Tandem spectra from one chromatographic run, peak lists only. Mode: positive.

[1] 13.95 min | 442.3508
data:
- [144.972, 67]
- [221.234, 42]
- [239.183, 160]
- [242.125, 59]
- [263.226, 55]
- [270.210, 87]
- [271.146, 175]
- [316.245, 65]
- [361.195, 42]
- [379.213, 165]
- [383.220, 124]
- [397.268, 999]
- [398.186, 32]
- [424.384, 94]
- [425.237, 128]
- [442.350, 524]

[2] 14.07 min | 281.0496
data:
- [123.136, 37]
- [149.090, 45]
- [205.151, 42]
- [221.251, 69]
- [235.258, 123]
- [237.113, 38]
- [239.193, 87]
- [245.221, 140]
- [263.183, 999]
- [264.163, 133]

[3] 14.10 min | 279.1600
data:
- [148.961, 235]
- [167.079, 36]
- [205.013, 999]
- [219.177, 36]
- [221.095, 35]
- [223.156, 50]
- [243.245, 127]
- [261.132, 285]
- [262.124, 36]

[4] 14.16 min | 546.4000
data:
- [184.010, 165]
- [528.388, 203]
- [529.366, 999]
- [530.104, 39]

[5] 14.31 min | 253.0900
data:
- [111.015, 33]
- [125.142, 66]
- [135.133, 30]
- [137.139, 47]
- [141.088, 43]
- [151.149, 61]
- [168.983, 49]
- [175.061, 44]
- [177.129, 52]
- [193.121, 102]
- [195.068, 484]
- [207.127, 149]
- [210.963, 529]
- [211.882, 48]
- [217.231, 153]
- [225.143, 80]
- [235.168, 999]

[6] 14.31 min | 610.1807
data:
- [149.044, 147]
- [167.054, 33]
- [184.072, 184]
- [221.083, 270]
- [239.093, 122]
- [266.997, 45]
- [281.050, 148]
- [285.008, 287]
- [299.060, 211]
- [344.975, 47]
- [355.068, 999]
- [400.983, 114]
- [415.035, 82]
- [418.993, 59]
- [425.324, 68]

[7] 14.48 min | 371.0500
data:
- [129.015, 163]
- [147.063, 85]
- [194.972, 231]
- [241.147, 193]
- [259.152, 618]
- [268.245, 40]
- [269.005, 30]
- [295.075, 115]
- [311.006, 101]
- [313.059, 58]
- [325.302, 57]
- [326.231, 76]
- [329.010, 999]
- [353.214, 286]
- [354.279, 93]
- [355.093, 323]

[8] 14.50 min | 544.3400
data:
- [184.013, 295]
- [481.273, 33]
- [499.261, 152]
- [526.345, 999]
- [527.238, 82]

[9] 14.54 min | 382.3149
data:
- [103.050, 999]
- [175.092, 685]
- [236.197, 43]
- [284.258, 71]
- [294.298, 31]
- [319.223, 69]
- [320.238, 33]
- [322.144, 101]
- [323.261, 40]
- [324.357, 42]
- [325.361, 39]
- [336.408, 33]
- [337.288, 309]
- [339.106, 34]
- [346.305, 95]
- [347.428, 39]
- [364.393, 511]
- [365.386, 226]

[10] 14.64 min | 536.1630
data:
- [147.065, 36]
- [149.044, 549]
- [167.055, 129]
- [184.072, 37]
- [221.083, 115]
- [223.062, 113]
- [225.042, 42]
- [239.093, 54]
- [281.050, 761]
- [299.060, 999]
- [326.964, 55]
- [341.016, 92]
- [344.975, 226]
- [359.027, 154]
- [415.035, 450]
- [417.857, 45]
- [476.869, 43]

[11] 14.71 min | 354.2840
data:
- [103.015, 999]
- [175.048, 759]
- [309.256, 49]
- [336.263, 105]
- [337.162, 371]

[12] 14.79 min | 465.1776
data:
- [377.086, 31]
- [387.162, 643]
- [409.084, 227]
- [433.145, 999]
- [434.056, 40]
- [447.355, 56]

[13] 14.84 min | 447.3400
data:
- [100.111, 100]
- [134.005, 90]
- [141.932, 68]
- [149.023, 477]
- [159.060, 87]
- [164.813, 93]
- [165.030, 236]
- [175.985, 80]
- [257.713, 81]
- [259.011, 169]
- [297.127, 133]
- [353.186, 999]
- [361.025, 153]
- [391.140, 390]
- [404.296, 71]
- [429.395, 108]

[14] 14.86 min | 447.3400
data:
- [85.111, 212]
- [99.111, 156]
- [121.144, 30]
- [141.061, 510]
- [149.002, 63]
- [155.183, 38]
- [183.092, 84]
- [265.240, 33]
- [289.080, 999]
- [307.250, 280]
- [327.167, 30]
- [335.245, 34]
- [353.291, 79]
- [384.182, 61]
- [388.403, 40]
- [389.301, 81]
- [391.193, 191]
- [402.392, 30]
- [429.323, 338]
- [430.971, 666]

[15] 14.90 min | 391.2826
data:
- [71.052, 100]
- [113.055, 261]
- [148.928, 834]
- [166.945, 191]
- [261.035, 195]
- [279.073, 999]
- [373.296, 91]

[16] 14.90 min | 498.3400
data:
- [104.107, 46]
- [184.072, 999]
- [185.076, 418]
- [186.077, 315]
- [480.335, 36]

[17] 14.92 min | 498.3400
data:
- [184.027, 781]
- [185.050, 322]
- [186.042, 288]
- [435.424, 35]
- [443.134, 51]
- [453.368, 40]
- [480.378, 999]
- [481.278, 56]

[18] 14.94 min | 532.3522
data:
- [100.112, 38]
- [319.106, 42]
- [375.170, 999]
- [431.233, 719]
- [472.875, 42]
- [487.295, 249]

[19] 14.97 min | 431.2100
data:
- [95.025, 165]
- [98.984, 448]
- [140.986, 80]
- [149.036, 21]
- [161.072, 152]
- [161.095, 45]
- [208.952, 63]
- [210.948, 26]
- [225.043, 441]
- [225.066, 214]
- [281.129, 43]
- [311.293, 29]
- [337.191, 79]
- [343.014, 18]
- [361.024, 25]
- [431.209, 999]

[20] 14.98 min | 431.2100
data:
- [161.144, 72]
- [208.923, 72]
- [210.931, 46]
- [224.965, 911]
- [225.938, 54]
- [237.051, 141]
- [277.311, 47]
- [281.287, 55]
- [311.265, 168]
- [318.866, 596]
- [320.876, 999]
- [321.803, 72]
- [337.158, 188]
- [342.978, 406]
- [368.221, 74]
- [371.133, 66]
- [375.217, 255]
- [386.292, 95]
- [395.210, 57]
- [413.352, 229]
- [414.298, 70]
- [431.215, 389]

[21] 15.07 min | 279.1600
data:
- [148.954, 184]
- [167.092, 93]
- [204.966, 999]
- [219.230, 45]
- [233.210, 39]
- [235.074, 40]
- [236.905, 32]
- [243.257, 109]
- [251.222, 41]
- [261.168, 239]
- [262.239, 35]

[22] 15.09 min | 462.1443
data:
- [100.112, 259]
- [101.094, 43]
- [131.020, 38]
- [131.932, 36]
- [207.915, 39]
- [211.119, 41]
- [218.135, 35]
- [321.025, 52]
- [341.018, 77]
- [353.310, 40]
- [359.028, 61]
- [360.187, 46]
- [378.093, 82]
- [433.153, 110]
- [434.155, 999]

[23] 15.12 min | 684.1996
data:
- [100.111, 50]
- [147.065, 34]
- [149.044, 509]
- [167.054, 91]
- [184.073, 57]
- [221.083, 421]
- [223.063, 82]
- [225.042, 374]
- [239.094, 174]
- [266.998, 57]
- [281.050, 175]
- [285.008, 381]
- [299.060, 185]
- [324.985, 86]
- [341.017, 634]
- [342.991, 53]
- [355.069, 254]
- [359.027, 999]
- [400.983, 182]
- [418.993, 82]
- [429.083, 43]
- [481.165, 37]

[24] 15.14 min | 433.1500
data:
- [95.026, 18]
- [98.984, 510]
- [117.010, 75]
- [147.020, 33]
- [147.116, 39]
- [208.952, 90]
- [210.949, 114]
- [215.142, 15]
- [223.051, 17]
- [225.043, 46]
- [226.046, 22]
- [244.996, 75]
- [279.113, 17]
- [321.027, 94]
- [377.090, 263]
- [433.152, 999]

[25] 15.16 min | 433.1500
data:
- [127.075, 60]
- [141.143, 113]
- [211.060, 122]
- [225.086, 51]
- [226.124, 78]
- [271.218, 100]
- [275.191, 118]
- [279.129, 172]
- [289.154, 102]
- [320.946, 961]
- [321.966, 74]
- [322.974, 455]
- [335.252, 523]
- [345.079, 53]
- [370.231, 52]
- [377.120, 999]
- [378.126, 82]
- [387.364, 83]
- [388.421, 74]
- [414.434, 67]
- [415.393, 275]
- [416.349, 86]

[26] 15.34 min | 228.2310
data:
- [83.096, 49]
- [114.056, 40]
- [115.024, 68]
- [123.102, 64]
- [130.107, 124]
- [133.098, 35]
- [135.033, 60]
- [154.079, 33]
- [168.080, 177]
- [170.071, 140]
- [173.041, 72]
- [182.107, 184]
- [186.154, 309]
- [187.018, 31]
- [192.226, 286]
- [194.104, 38]
- [196.151, 38]
- [209.266, 106]
- [210.191, 999]
- [211.251, 612]

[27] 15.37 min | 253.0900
data:
- [109.056, 70]
- [110.993, 31]
- [123.099, 64]
- [125.126, 34]
- [147.134, 34]
- [168.930, 45]
- [175.152, 41]
- [183.088, 53]
- [189.144, 31]
- [193.080, 107]
- [195.020, 499]
- [197.177, 59]
- [207.232, 214]
- [209.210, 42]
- [210.249, 54]
- [211.059, 463]
- [211.895, 32]
- [217.144, 237]
- [235.135, 999]
- [235.955, 31]

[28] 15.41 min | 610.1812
data:
- [149.044, 463]
- [167.055, 107]
- [184.072, 202]
- [221.083, 553]
- [225.042, 63]
- [239.094, 218]
- [266.998, 133]
- [268.977, 56]
- [281.050, 344]
- [285.008, 999]
- [299.060, 398]
- [326.967, 30]
- [344.974, 145]
- [355.068, 767]
- [400.983, 298]
- [415.033, 37]
- [418.993, 141]

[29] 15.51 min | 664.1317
data:
- [184.117, 142]
- [325.156, 61]
- [341.277, 79]
- [478.407, 61]
- [479.469, 687]
- [518.419, 86]
- [534.077, 71]
- [551.561, 159]
- [552.385, 160]
- [566.473, 99]
- [577.407, 96]
- [602.576, 73]
- [604.472, 153]
- [607.482, 229]
- [608.431, 593]
- [618.383, 158]
- [619.084, 121]
- [621.732, 133]
- [629.447, 63]
- [646.299, 999]
- [647.422, 455]
- [649.065, 66]

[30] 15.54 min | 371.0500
data:
- [116.968, 142]
- [195.035, 999]
- [268.949, 76]
- [310.996, 101]
- [329.006, 106]
- [353.042, 36]
- [371.053, 58]

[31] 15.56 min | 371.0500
data:
- [129.003, 156]
- [147.056, 181]
- [194.964, 203]
- [241.120, 180]
- [259.119, 479]
- [268.267, 42]
- [268.985, 31]
- [281.191, 46]
- [295.082, 122]
- [311.047, 98]
- [313.178, 31]
- [325.180, 40]
- [328.960, 999]
- [329.942, 40]
- [352.412, 58]
- [353.119, 266]
- [354.321, 49]
- [355.077, 251]

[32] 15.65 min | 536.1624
data:
- [147.065, 44]
- [149.044, 559]
- [167.055, 122]
- [221.083, 119]
- [223.062, 106]
- [225.043, 36]
- [239.094, 62]
- [281.050, 779]
- [299.061, 999]
- [326.964, 52]
- [341.017, 102]
- [344.975, 225]
- [359.027, 156]
- [415.035, 477]
- [417.855, 65]
- [476.869, 64]

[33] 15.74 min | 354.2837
data:
- [103.049, 999]
- [175.009, 783]
- [309.165, 39]
- [336.318, 100]
- [337.164, 383]

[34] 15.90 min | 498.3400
data:
- [104.107, 512]
- [105.110, 159]
- [184.072, 999]
- [185.076, 390]
- [186.077, 308]
- [480.333, 117]
- [498.343, 211]

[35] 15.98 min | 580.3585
data:
- [183.975, 999]
- [324.100, 31]
- [336.199, 31]
- [524.129, 39]
- [535.433, 79]
- [550.223, 418]
- [562.329, 154]

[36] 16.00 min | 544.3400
data:
- [104.107, 139]
- [146.981, 827]
- [184.072, 279]
- [339.288, 371]
- [361.270, 49]
- [485.261, 999]
- [544.335, 320]

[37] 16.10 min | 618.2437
data:
- [225.931, 999]
- [226.909, 53]
- [273.160, 64]
- [288.888, 69]
- [305.935, 308]
- [344.016, 75]
- [345.961, 124]
- [455.395, 56]
- [478.345, 990]
- [500.419, 55]
- [516.311, 90]
- [519.494, 70]
- [520.479, 54]
- [537.469, 50]
- [555.523, 68]
- [558.293, 82]
- [559.238, 93]
- [573.267, 131]
- [574.425, 594]
- [600.256, 967]
- [601.392, 244]
- [609.183, 60]

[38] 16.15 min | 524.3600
data:
- [184.036, 999]
- [185.027, 219]
- [186.029, 191]
- [339.302, 46]
- [461.388, 38]
- [478.369, 43]
- [479.340, 66]
- [496.450, 50]
- [505.418, 236]
- [506.415, 803]
- [507.490, 44]

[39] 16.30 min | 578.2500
data:
- [250.033, 30]
- [265.250, 35]
- [294.014, 30]
- [321.984, 442]
- [437.338, 97]
- [479.390, 33]
- [488.305, 115]
- [504.151, 40]
- [518.376, 265]
- [520.407, 68]
- [533.438, 40]
- [560.259, 999]
- [561.167, 92]
- [569.922, 42]

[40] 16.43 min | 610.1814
data:
- [100.112, 32]
- [149.044, 444]
- [167.055, 107]
- [184.072, 318]
- [203.007, 55]
- [221.083, 541]
- [225.041, 76]
- [239.094, 273]
- [266.998, 138]
- [268.977, 43]
- [281.050, 339]
- [285.008, 999]
- [299.060, 403]
- [326.965, 30]
- [344.974, 173]
- [355.068, 748]
- [400.983, 263]
- [415.036, 57]
- [418.994, 144]

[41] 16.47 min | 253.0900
data:
- [125.170, 31]
- [137.125, 33]
- [141.126, 36]
- [151.041, 39]
- [165.138, 37]
- [169.117, 35]
- [171.196, 31]
- [177.176, 39]
- [179.132, 42]
- [193.101, 158]
- [195.071, 336]
- [197.169, 102]
- [207.211, 205]
- [210.155, 35]
- [211.013, 539]
- [217.260, 145]
- [235.194, 999]
- [235.985, 88]

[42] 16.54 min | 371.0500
data:
- [106.043, 102]
- [128.982, 114]
- [147.076, 88]
- [195.050, 273]
- [241.175, 90]
- [259.172, 279]
- [294.978, 151]
- [310.936, 142]
- [313.030, 50]
- [315.190, 37]
- [328.980, 999]
- [330.225, 270]
- [352.370, 61]
- [353.134, 266]
- [355.094, 165]

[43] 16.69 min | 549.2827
data:
- [237.150, 93]
- [364.290, 158]
- [373.229, 93]
- [380.201, 94]
- [444.274, 150]
- [451.255, 157]
- [462.210, 157]
- [475.567, 94]
- [486.566, 215]
- [489.317, 362]
- [490.515, 124]
- [491.269, 232]
- [493.216, 330]
- [503.481, 152]
- [504.326, 249]
- [505.424, 187]
- [513.235, 109]
- [519.425, 109]
- [530.697, 206]
- [531.517, 999]
- [532.499, 260]
- [541.033, 236]

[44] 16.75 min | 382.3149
data:
- [103.071, 999]
- [175.160, 536]
- [193.144, 43]
- [222.177, 64]
- [223.137, 41]
- [265.266, 83]
- [283.153, 71]
- [294.173, 35]
- [300.080, 36]
- [318.257, 70]
- [319.339, 61]
- [322.192, 96]
- [323.157, 45]
- [325.339, 42]
- [336.320, 50]
- [337.218, 350]
- [338.978, 44]
- [346.324, 127]
- [347.253, 55]
- [364.288, 958]
- [365.174, 299]
- [373.697, 37]

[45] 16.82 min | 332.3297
data:
- [91.102, 116]
- [119.131, 82]
- [168.975, 80]
- [185.075, 51]
- [201.155, 34]
- [213.242, 38]
- [240.291, 999]
- [241.103, 101]
- [248.196, 35]
- [251.201, 39]
- [254.059, 60]
- [269.218, 204]
- [272.300, 108]
- [287.070, 470]
- [290.243, 222]
- [291.122, 105]
- [314.349, 353]
- [315.251, 251]

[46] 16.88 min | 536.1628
data:
- [104.107, 30]
- [147.065, 36]
- [149.044, 549]
- [167.055, 122]
- [184.072, 60]
- [221.083, 119]
- [223.062, 97]
- [225.042, 38]
- [239.094, 55]
- [281.050, 803]
- [299.060, 999]
- [326.964, 58]
- [341.016, 100]
- [344.975, 223]
- [359.027, 162]
- [415.035, 439]

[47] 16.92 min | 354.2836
data:
- [103.016, 999]
- [175.018, 720]
- [309.232, 32]
- [336.303, 136]
- [337.207, 378]

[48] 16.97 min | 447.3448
data:
- [85.067, 213]
- [99.114, 172]
- [141.086, 795]
- [149.045, 51]
- [166.998, 32]
- [289.126, 999]
- [289.995, 36]
- [303.350, 31]
- [307.214, 351]
- [376.301, 44]
- [384.307, 130]
- [387.286, 107]
- [389.336, 89]
- [391.760, 43]
- [401.713, 49]
- [402.341, 46]
- [405.271, 80]
- [411.082, 67]
- [412.373, 37]
- [429.351, 395]
- [431.179, 910]
- [431.879, 31]

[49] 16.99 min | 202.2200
data:
- [60.086, 34]
- [72.100, 38]
- [86.064, 35]
- [142.144, 999]
- [143.025, 54]
- [148.168, 44]
- [160.033, 92]
- [160.946, 491]
- [162.149, 103]
- [167.019, 48]
- [174.119, 98]
- [185.128, 762]

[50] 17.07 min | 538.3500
data:
- [104.107, 264]
- [149.044, 96]
- [184.073, 999]
- [281.050, 78]
- [282.051, 37]
- [283.047, 91]
- [299.061, 103]
- [300.062, 55]
- [301.058, 125]
- [304.903, 75]
- [322.914, 124]
- [360.837, 45]
- [417.033, 127]
- [419.851, 256]
- [435.846, 40]
- [436.853, 51]
- [453.856, 57]
- [478.864, 474]
- [479.865, 65]
- [520.337, 57]
- [538.348, 220]

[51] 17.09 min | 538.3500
data:
- [184.037, 318]
- [281.030, 61]
- [282.096, 49]
- [283.020, 103]
- [397.413, 103]
- [419.996, 45]
- [475.520, 45]
- [479.038, 90]
- [493.435, 59]
- [505.146, 361]
- [520.386, 479]
- [521.200, 999]

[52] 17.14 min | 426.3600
data:
- [157.014, 54]
- [209.167, 32]
- [227.145, 63]
- [241.108, 89]
- [247.191, 129]
- [255.164, 101]
- [265.216, 226]
- [269.141, 141]
- [283.146, 167]
- [297.224, 140]
- [311.179, 147]
- [325.280, 50]
- [345.068, 46]
- [363.316, 71]
- [366.169, 74]
- [367.271, 999]
- [368.218, 54]
- [381.306, 626]
- [408.292, 173]
- [409.302, 88]

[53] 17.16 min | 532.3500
data:
- [391.390, 89]
- [431.204, 218]
- [487.312, 999]
- [514.305, 112]
- [515.385, 74]

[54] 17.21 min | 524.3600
data:
- [104.107, 438]
- [105.110, 120]
- [167.979, 71]
- [184.072, 999]
- [185.076, 294]
- [186.077, 214]
- [463.217, 198]
- [506.349, 66]
- [524.358, 108]

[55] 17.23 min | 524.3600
data:
- [184.034, 304]
- [185.021, 110]
- [186.100, 47]
- [463.249, 86]
- [504.443, 36]
- [505.410, 759]
- [506.404, 999]

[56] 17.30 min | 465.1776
data:
- [212.987, 257]
- [258.947, 999]
- [409.096, 405]
- [420.269, 54]
- [446.679, 31]
- [447.383, 84]
- [448.160, 52]

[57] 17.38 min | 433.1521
data:
- [215.140, 95]
- [223.150, 51]
- [244.973, 71]
- [271.194, 141]
- [279.065, 278]
- [321.006, 336]
- [323.013, 84]
- [335.196, 999]
- [377.094, 921]
- [415.321, 51]
- [433.158, 151]

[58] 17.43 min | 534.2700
data:
- [433.117, 999]
- [478.177, 373]
- [488.472, 39]
- [489.208, 144]

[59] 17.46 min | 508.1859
data:
- [101.011, 38]
- [125.007, 46]
- [129.928, 40]
- [149.044, 80]
- [155.008, 58]
- [169.930, 48]
- [184.072, 94]
- [223.062, 591]
- [225.042, 73]
- [281.049, 248]
- [285.012, 56]
- [297.081, 104]
- [299.060, 362]
- [355.067, 254]
- [367.282, 999]
- [449.183, 45]

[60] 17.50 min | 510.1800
data:
- [148.948, 63]
- [166.945, 53]
- [183.998, 114]
- [222.963, 76]
- [224.989, 66]
- [297.034, 59]
- [298.101, 43]
- [299.033, 127]
- [371.006, 67]
- [372.125, 56]
- [373.098, 366]
- [447.062, 725]
- [463.252, 43]
- [464.396, 259]
- [465.111, 999]
- [492.363, 161]

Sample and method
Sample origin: Mus musculus
Acquired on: LTQ Orbitrap Velos
Method: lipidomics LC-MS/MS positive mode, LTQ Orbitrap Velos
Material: lung
Time: 7 days
Dataset: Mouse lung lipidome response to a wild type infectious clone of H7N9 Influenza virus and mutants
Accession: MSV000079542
